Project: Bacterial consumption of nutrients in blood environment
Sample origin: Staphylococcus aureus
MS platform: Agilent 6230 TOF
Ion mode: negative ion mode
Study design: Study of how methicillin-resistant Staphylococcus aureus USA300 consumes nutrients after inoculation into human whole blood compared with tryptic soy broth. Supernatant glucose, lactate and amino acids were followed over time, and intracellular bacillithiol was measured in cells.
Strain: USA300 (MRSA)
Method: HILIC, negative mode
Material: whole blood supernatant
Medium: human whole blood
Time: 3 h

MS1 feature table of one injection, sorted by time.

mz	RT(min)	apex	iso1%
456.858	17.86	6.2e3	-
1038.011	17.89	8.8e3	-
206.957	17.91	6.8e3	-
424.895	17.91	6.1e3	-
209.961	17.92	1.9e4	-
322.919	17.92	7.2e3	-
354.918	17.94	6.9e3	-
524.828	17.94	6.4e3	-
362.881	17.96	1.6e4	-
240.931	17.96	9.9e3	-
490.863	17.96	6.1e3	-
398.899	17.97	6.6e3	-
530.828	17.97	6.3e3	-
294.947	17.99	8.3e3	-
209.957	18.01	1.6e4	-
116.927	18.01	6.5e3	-
91.582	18.02	7.8e3	-
444.890	18.02	6.8e3	-
462.857	18.04	6.1e3	-
236.948	18.06	6.6e3	-
294.893	18.07	8.2e3	-
252.940	18.07	7.4e3	-
544.833	18.07	7.0e3	-
258.040	18.07	6.4e3	-
250.962	18.09	1.2e4	-
338.902	18.09	8.0e3	-
452.860	18.11	7.1e3	-
196.951	18.12	1.1e4	-
460.871	18.12	7.0e3	-
276.921	18.12	6.8e3	-
252.936	18.12	6.7e3	-
506.867	18.17	8.4e3	-
322.923	18.17	7.6e3	-
212.958	18.19	1.3e4	-
472.886	18.19	1.0e4	-
462.851	18.19	6.1e3	-
438.878	18.21	9.2e3	-
111.860	18.22	1.2e4	-
235.033	18.22	6.6e3	-
168.981	18.26	9.2e3	-
